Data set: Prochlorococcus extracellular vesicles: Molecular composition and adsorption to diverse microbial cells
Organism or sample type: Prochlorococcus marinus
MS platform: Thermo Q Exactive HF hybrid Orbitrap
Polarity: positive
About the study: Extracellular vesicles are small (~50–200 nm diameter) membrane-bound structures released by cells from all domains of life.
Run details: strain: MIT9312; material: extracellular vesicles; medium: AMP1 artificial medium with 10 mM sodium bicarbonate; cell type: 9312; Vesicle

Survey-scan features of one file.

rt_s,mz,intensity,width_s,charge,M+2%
1191,436.908,2.4e5,289,-,-
1192,598.828,6.8e4,111,-,-
1192,377.960,4.5e4,119,-,-
1193,438.905,4.3e4,30,-,-
1195,105.074,4.2e4,24,-,-
1195,277.968,4.2e4,10,-,-
1195,632.821,4.0e4,9,-,-
1196,183.078,8.8e4,380,-,-
1200,698.746,4.4e4,30,-,-
1201,167.093,1.4e5,535,-,-
1201,160.133,4.2e4,254,-,-
1201,236.128,4.1e4,10,-,-
1202,212.165,5.9e4,174,-,-
1202,232.119,4.9e4,40,-,-
1202,99.069,4.4e4,314,-,-
1203,279.159,3.9e4,25,-,-
1204,99.067,1.6e5,546,-,-
1204,133.076,5.4e4,331,-,-
1204,212.074,4.6e4,20,-,-
1204,139.050,4.5e4,102,-,-
1204,178.109,4.1e4,41,-,-
1204,678.763,4.1e4,25,-,-
1204,798.708,4.0e4,61,-,-
1204,207.073,3.9e4,4,-,-
1204,127.062,2.1e5,774,-,-
1204,775.732,5.0e4,152,-,-
1204,245.186,4.4e4,128,-,-
1204,153.102,4.1e4,85,-,-
1204,419.937,3.9e4,6,-,-
1204,101.108,3.9e4,28,-,-
1205,99.075,1.6e5,767,-,-
1205,381.913,9.4e4,211,-,-
1205,125.090,6.3e4,521,-,-
1205,163.076,5.2e4,362,-,-
1205,171.088,4.4e4,56,-,-
1206,158.027,4.3e4,53,-,-
1206,655.782,3.9e4,25,-,-
1208,246.038,4.9e4,182,-,-
1208,356.280,4.7e4,35,-,-
1209,102.092,7.1e4,493,-,-
1209,790.710,6.9e4,177,-,-
1210,277.968,5.4e4,142,-,-
1211,123.075,9.3e4,476,-,-
1212,128.118,1.5e5,5,-,-
1212,86.084,6.1e4,22,-,-
1212,153.114,5.8e4,79,-,-
1212,158.097,4.2e4,37,-,-
1215,153.066,4.5e4,72,-,-
1215,850.737,4.1e4,24,-,-
1216,210.072,4.1e4,15,-,-
1218,176.093,3.3e5,408,1,-
1218,202.109,1.1e5,328,-,-
1218,241.155,5.0e4,84,-,-
1219,90.092,4.9e5,794,-,-
1220,717.775,4.0e4,24,-,-
1220,187.126,4.1e4,16,-,-
1220,678.762,4.1e4,42,-,-
1221,752.753,1.1e5,168,-,-
1221,599.826,7.7e4,160,-,-
1221,187.098,4.6e4,36,-,-
1223,478.882,1.8e5,193,-,-
1223,796.713,7.3e4,193,-,-
1223,698.748,4.8e4,20,-,-
1223,494.859,3.9e4,97,-,-
1224,189.114,5.0e4,351,-,-
1226,774.733,9.9e4,176,-,-
1226,339.345,4.8e4,102,-,-
1226,271.283,4.2e4,103,-,-
1226,225.196,3.9e4,22,-,-
1227,479.879,1.7e5,187,-,-
1227,135.067,1.5e5,469,-,-
1227,113.060,5.5e4,253,-,-
1228,318.994,6.5e4,181,-,-
1228,888.686,4.1e4,34,-,-
1228,284.988,4.0e4,14,-,-
1229,87.067,7.2e4,354,-,-
1230,536.829,1.6e5,170,-,-
1230,654.786,1.3e5,184,-,-
1230,313.143,4.9e4,317,-,-
1230,133.061,4.6e4,40,-,-
1230,142.120,4.4e4,12,-,-
1233,167.061,4.2e4,30,-,-
1233,562.858,4.0e4,18,-,-
1236,118.062,3.9e4,8,-,-
1236,534.830,4.9e5,171,-,-
1236,500.864,9.9e4,169,-,-
1236,872.707,5.9e4,174,-,-
1236,656.779,5.2e4,96,-,-
1236,164.930,4.7e4,54,-,-
1236,104.090,4.4e4,8,-,-
1236,190.050,4.3e4,59,-,-
1236,420.332,4.0e4,14,-,-
1237,493.858,2.3e5,187,-,-
1237,753.755,5.4e4,128,-,-
1238,223.033,3.9e4,27,-,-
1239,477.881,5.7e5,198,-,-
1239,541.877,4.0e4,6,-,-
1240,695.804,5.9e4,167,-,-
1240,711.781,5.9e4,193,-,-
1242,558.810,1.0e5,171,-,-
1243,144.982,4.8e5,210,-,-
1243,150.077,6.7e4,388,-,-
1243,353.936,5.0e4,58,-,-
1246,158.027,4.1e4,8,-,-
1251,89.035,6.3e4,219,-,-
1252,126.078,7.3e4,330,-,-
1253,316.907,1.6e5,171,-,-
1257,147.113,4.0e4,13,-,-
1258,249.185,4.8e4,168,-,-
1259,128.118,1.6e5,4,-,-
1259,153.114,6.7e4,42,-,-
1259,112.062,6.0e4,73,-,-
1259,178.109,4.2e4,24,-,-
1259,86.080,4.1e4,10,-,-
1259,121.076,4.1e4,40,-,-
1260,610.184,4.8e4,150,-,-
1261,118.062,3.9e4,10,-,-
1262,115.095,6.9e4,321,-,-
1262,678.765,4.2e4,24,-,-
1264,163.123,8.0e4,14,-,-
1266,341.965,4.1e4,40,-,-
1271,186.961,3.9e4,20,-,-
1272,554.818,6.0e4,134,-,-
1274,105.066,1.2e5,272,-,-
1274,656.779,4.9e4,61,-,-
1274,107.061,3.9e4,41,-,-
1275,456.841,1.1e5,137,-,-
1275,557.813,8.3e4,172,-,-
1275,86.084,5.9e4,90,-,-
1275,338.890,4.4e4,104,-,-
1275,133.061,4.1e4,15,-,-
1275,118.062,4.0e4,16,-,-
1276,768.734,8.3e4,154,-,-
1276,104.090,6.2e4,10,-,-
1279,128.118,2.0e5,13,-,-
1281,259.957,1.9e5,189,-,-
1281,139.050,4.8e4,136,-,-
1281,142.123,4.7e4,191,-,-
1281,86.080,4.7e4,11,-,-
1281,96.081,4.3e4,88,-,-
1282,373.912,5.0e5,175,-,-
1282,129.077,2.3e5,434,-,-
1282,648.785,8.3e4,151,-,-
1283,359.931,2.8e5,186,-,-
1283,165.077,8.2e4,247,-,-
1283,171.088,4.6e4,38,-,-
1284,550.806,1.7e5,175,-,-
1284,874.705,4.5e4,16,-,-
1284,218.931,4.4e4,130,-,-
1284,447.347,3.9e4,41,-,-
1286,153.114,5.5e4,27,-,-
1286,430.862,2.8e5,159,-,-
1286,127.039,1.7e5,25,-,-
1286,157.029,1.7e5,405,-,-
1286,109.029,1.5e5,25,-,-
1286,194.085,1.4e5,24,-,-
1286,177.958,6.2e4,235,-,-
1286,497.867,5.3e4,146,-,-
1286,181.052,4.3e4,29,-,-
1287,129.070,5.5e4,384,-,-
1288,275.935,1.3e5,191,-,-
1289,190.108,1.3e5,178,-,-
1289,172.072,5.6e4,46,-,-
1289,105.074,5.1e4,58,-,-
1289,190.050,5.0e4,95,-,-
1289,144.102,4.0e4,55,-,-
1290,239.139,2.3e5,22,1,-
1290,236.995,8.4e4,135,-,-
1290,400.244,5.1e4,16,-,-
1290,169.072,5.0e4,187,-,-
1290,242.000,4.9e4,153,-,-
1290,354.867,3.9e4,11,-,-
1290,364.955,3.9e4,28,-,-
1291,528.839,1.2e5,122,-,-
1291,610.838,5.6e4,121,-,-
1291,746.764,5.1e4,118,-,-
1291,124.076,4.3e4,186,-,-
1291,181.041,4.0e4,24,-,-
1294,123.067,3.8e5,492,-,-
1294,142.086,3.9e4,106,-,-
1295,234.077,7.3e4,26,-,-
1295,828.767,4.9e4,65,-,-
1296,206.008,4.1e4,73,-,-
1297,161.082,9.3e4,433,-,-
1297,98.985,4.2e4,40,-,-
1297,167.082,3.9e4,9,-,-
1298,776.730,6.6e4,164,-,-
1298,754.753,6.2e4,161,-,-
1298,137.090,4.2e4,8,-,-
1299,195.088,6.4e4,248,-,-
1299,140.011,5.0e4,64,-,-
1299,147.113,4.3e4,45,-,-
1301,632.821,7.1e4,140,-,-
1302,182.092,8.1e4,385,-,-
1302,866.712,4.4e4,124,-,-
1302,172.133,4.2e4,162,-,-
1302,535.831,1.4e5,157,-,-
1302,124.051,7.2e4,372,-,-
1302,730.793,5.4e4,139,-,-
1302,174.087,4.0e4,25,-,-
1303,391.285,1.5e5,183,1,-
1303,149.023,8.8e4,223,-,-
1303,339.345,5.6e4,20,-,-
1303,244.264,4.9e4,8,-,-
1303,212.074,4.4e4,14,-,-
1303,127.070,3.9e4,15,-,-
1304,153.102,4.3e4,100,-,-
1305,155.081,9.5e4,375,-,-
1305,150.066,8.2e4,365,-,-
1305,117.070,6.3e4,343,-,-
1305,610.184,4.9e4,90,-,-
1306,177.077,5.5e4,284,-,-
1306,102.055,5.4e4,142,-,-
1306,232.119,4.5e4,77,-,-
1307,153.077,2.1e5,399,-,-
1307,312.041,9.3e4,38,-,-
1307,156.065,7.8e4,49,-,-
1307,140.011,4.7e4,29,-,-
1307,112.040,4.6e4,62,-,-
1308,164.093,8.0e4,197,-,-
1308,138.055,4.2e4,83,-,-
1309,118.065,3.4e5,309,-,-
1309,512.862,1.3e5,119,-,-
1309,141.077,1.3e5,385,-,-
1309,153.066,8.5e4,73,-,-
1309,626.816,4.9e4,109,-,-
1310,110.060,1.1e5,648,-,-
1310,126.055,7.8e4,51,-,-
1311,114.055,8.3e4,117,-,-
1311,172.061,5.8e4,40,-,-
1311,332.885,4.7e4,137,-,-
1311,100.059,4.0e4,22,-,-
1312,126.066,5.7e5,485,-,-
1312,96.045,2.1e5,263,-,-
1312,156.077,1.9e5,323,-,-
1312,174.076,5.8e4,55,-,-
1313,141.066,1.7e5,478,-,-
1313,137.071,1.2e5,130,-,-
1313,186.076,1.1e5,43,-,-
1313,139.061,7.9e4,317,-,-
1313,112.062,5.6e4,25,-,-
1314,148.087,1.6e5,781,-,-
1314,188.093,5.1e4,283,-,-
1314,107.061,4.1e4,99,-,-
1315,197.103,4.9e4,38,-,-
1315,146.118,4.5e4,126,-,-
1316,142.061,3.9e5,393,-,-
1316,123.055,9.7e4,337,-,-
1316,162.103,4.7e4,125,-,-
1317,556.811,2.9e5,198,-,-
1317,356.280,4.9e4,121,-,-
1317,245.186,4.0e4,28,-,-
1318,115.051,1.2e5,319,-,-
1318,137.082,4.6e5,483,-,-
1318,144.077,2.3e5,390,-,-
1318,120.056,9.4e4,374,-,-
1318,132.077,6.5e4,255,-,-
1318,209.103,4.3e4,59,-,-
1319,210.059,6.7e4,76,-,-
1319,241.155,4.7e4,79,-,-
1320,112.051,2.7e5,444,-,-
1320,228.069,9.9e4,207,-,-
1320,154.061,8.4e4,310,-,-
1320,336.894,5.1e4,111,-,-
1320,149.071,4.2e4,44,-,-
1321,99.092,9.1e4,548,-,-
1321,183.073,4.0e4,35,-,-
1322,87.056,5.1e5,488,-,-
1322,86.084,8.9e4,23,-,-
1322,135.077,4.4e4,8,-,-
1323,157.108,4.2e4,29,-,-
1324,98.061,1.1e5,320,-,-
1324,168.077,1.1e5,313,-,-
1324,85.051,1.0e5,279,-,-
1324,98.080,7.0e4,220,-,-
1324,279.159,4.5e4,134,-,-
1324,133.061,4.4e4,86,-,-
1325,149.082,3.1e5,563,-,-
1325,114.067,3.0e5,528,-,-
1325,416.882,2.7e5,154,-,-
1325,282.973,9.5e4,151,-,-
1325,141.085,7.7e4,221,-,-
1325,338.890,4.1e4,32,-,-
1325,194.093,4.0e4,18,-,-
1326,670.766,8.0e4,172,-,-
1326,850.736,5.0e4,115,-,-
1326,187.126,4.1e4,8,-,-
1326,364.955,4.0e4,36,-,-
1328,179.093,1.6e5,477,-,-
1328,222.018,7.2e4,192,-,-
1329,572.789,1.3e5,172,-,-
1329,90.056,6.8e4,266,-,-
1331,127.050,1.3e5,512,-,-
1331,116.071,8.8e4,253,-,-
1333,234.957,4.8e4,89,-,-
1333,241.155,4.1e4,13,-,-
1334,452.844,2.0e5,117,-,-
1334,692.747,8.1e4,27,-,-
1337,395.893,2.0e5,74,-,-
1339,186.961,4.5e4,71,-,-
1341,790.723,4.2e4,9,-,-
1342,676.771,1.3e5,69,1,39
1342,594.771,4.9e4,25,-,-
1342,167.082,4.6e4,53,-,-
1343,180.061,7.8e4,380,-,-
1343,714.729,7.6e4,33,-,-
1343,196.017,6.8e4,105,-,-
1343,360.912,4.4e4,48,-,-
1346,474.823,1.5e5,37,-,-
1346,700.751,5.1e4,20,-,-
1346,458.888,4.5e4,34,-,-
1347,496.805,1.1e5,48,-,-
1347,464.894,4.6e4,40,-,-
1348,458.848,4.4e5,34,1,-
1348,556.827,1.1e5,22,-,-
1348,153.114,5.2e4,71,-,-
1349,338.902,1.0e5,44,-,-
1349,417.874,6.8e4,52,-,-
1349,360.871,4.7e4,44,-,-
1349,818.707,4.1e4,8,-,-
1350,401.898,2.7e5,47,1,15
1350,698.755,1.2e5,26,1,-
1350,180.113,4.9e4,132,-,-
1351,600.789,1.3e5,38,-,-
1351,521.845,8.2e4,28,-,-
1351,180.160,7.8e4,210,-,-
1351,594.784,6.0e4,38,-,-
1351,572.802,5.7e4,11,-,-
1351,256.899,4.9e4,36,-,-
1351,137.980,4.3e4,33,-,-
1352,480.828,2.6e5,44,-,-
1352,324.963,7.4e4,53,-,-
1352,112.062,7.2e4,43,-,-
1352,158.027,6.5e4,41,-,-
1352,96.081,4.0e4,51,-,-
1352,322.966,4.9e5,59,-,-
1352,578.807,1.5e5,39,-,-
1352,616.763,6.4e4,18,-,-
1352,376.858,3.9e4,15,-,-
1353,86.072,4.2e5,62,-,-
1353,281.938,1.5e5,58,-,-
1353,616.767,6.7e4,33,-,-
1353,482.829,4.6e4,42,-,-
1353,209.103,3.9e4,43,-,-
1354,128.118,1.7e5,4,-,-
1354,95.050,5.2e4,95,-,-
1354,121.076,4.5e4,91,-,-
1354,158.097,4.3e4,43,-,-
1355,100.076,2.2e5,567,-,-
1355,104.082,1.0e5,58,-,-
1355,398.828,4.8e4,41,-,-
1356,152.082,3.0e5,518,-,-
1356,163.133,2.5e5,208,-,-
1356,215.093,1.9e5,128,-,-
1356,259.964,9.6e4,49,-,-
1356,216.085,8.0e4,43,-,-
1357,278.881,1.9e5,45,-,-
1357,720.748,1.1e5,39,-,-
1357,171.088,4.7e4,93,-,-
1357,518.786,4.0e4,13,-,-
1358,191.093,7.3e4,454,-,-
1359,231.116,2.5e5,144,-,-
1359,158.922,2.2e5,51,-,-
1359,323.967,8.5e4,50,-,-
1360,127.098,7.7e4,54,-,-
1361,129.066,1.5e5,311,-,-
1361,102.075,5.4e4,260,-,-
1361,481.832,5.1e4,42,-,-
1364,125.071,5.3e5,586,1,-
1364,84.045,5.7e4,244,-,-
1365,111.056,4.4e5,537,-,-
1367,170.093,1.4e5,398,-,-
1367,319.898,9.8e4,46,-,-
1367,458.862,8.3e4,35,-,-
1367,93.022,5.3e4,434,-,-
1367,540.769,4.5e4,13,-,-
1367,117.103,4.2e4,96,-,-
1367,137.090,3.9e4,6,-,-
1368,86.080,4.2e4,12,-,-
1369,382.853,1.6e5,40,-,-
1369,840.706,7.4e4,31,-,-
1369,128.082,2.6e5,530,-,-
1369,297.917,1.7e5,61,-,-
1369,177.114,6.8e4,478,-,-
1369,543.827,5.6e4,37,-,-
1369,300.863,5.4e4,41,-,-
1369,186.961,4.4e4,28,-,-
1369,187.098,4.3e4,152,-,-
1370,113.071,5.5e5,566,-,-
1370,103.051,9.1e4,249,-,-
1371,644.754,5.0e4,19,-,-
1371,232.119,4.8e4,47,-,-
1372,223.021,4.0e4,26,-,-
1374,360.884,2.8e5,44,-,-
1374,101.035,9.5e4,235,-,-
1374,183.088,4.7e4,167,-,-
1374,676.771,4.6e4,10,-,-
1374,420.810,4.4e4,31,-,-
1374,197.104,4.3e4,33,-,-
1374,856.678,4.1e4,31,-,-
